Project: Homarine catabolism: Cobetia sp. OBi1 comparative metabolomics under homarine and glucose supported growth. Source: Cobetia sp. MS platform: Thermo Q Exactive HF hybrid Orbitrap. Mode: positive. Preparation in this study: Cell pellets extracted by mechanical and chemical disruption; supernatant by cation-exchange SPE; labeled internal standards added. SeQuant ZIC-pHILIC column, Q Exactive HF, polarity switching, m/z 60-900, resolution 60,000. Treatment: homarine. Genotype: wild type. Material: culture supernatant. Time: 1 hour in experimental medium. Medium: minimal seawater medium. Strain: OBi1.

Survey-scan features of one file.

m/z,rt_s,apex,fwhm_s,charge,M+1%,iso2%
415.136,500,1.4e5,17,-,-,-
246.243,500,3.3e4,8,-,-,-
179.045,500,3.1e4,27,-,-,-
170.118,500,2.6e4,26,-,-,-
180.102,500,2.1e4,13,-,-,-
258.118,501,1.8e5,16,1,12,-
136.040,501,1.7e5,10,-,-,-
168.030,501,6.8e4,8,-,-,-
196.081,501,4.0e4,17,-,-,-
180.069,501,2.7e4,9,-,-,-
220.170,501,2.4e4,35,-,-,-
202.217,501,2.2e4,7,-,-,-
331.083,502,1.8e5,12,-,-,-
112.062,502,1.8e5,10,-,-,-
212.103,502,1.7e5,7,-,-,-
309.101,502,1.2e5,12,-,-,-
96.056,502,7.4e4,11,-,-,-
228.144,502,6.8e4,14,-,-,-
120.056,502,5.2e4,8,-,-,-
177.114,502,2.8e4,17,-,-,-
259.077,502,2.6e4,14,-,-,-
215.089,502,2.4e4,12,-,-,-
84.045,502,2.1e4,9,-,-,-
176.033,502,2.0e4,7,-,-,-
213.107,503,1.4e5,17,-,-,-
113.033,503,7.6e4,15,-,-,-
185.076,503,5.7e4,17,-,-,-
156.038,503,5.5e4,17,-,-,-
225.983,503,4.4e4,18,-,-,-
217.089,503,2.7e4,11,-,-,-
75.094,503,2.6e4,46,-,-,-
145.080,503,2.3e4,6,-,-,-
286.249,503,2.0e4,6,-,-,-
182.045,504,1.9e5,10,-,-,-
393.153,504,9.9e4,14,-,-,-
92.050,504,8.4e4,10,-,-,-
216.107,504,7.5e4,16,-,-,-
189.066,504,6.8e4,13,-,-,-
94.546,504,6.8e4,14,-,-,-
259.148,504,6.4e4,106,-,-,-
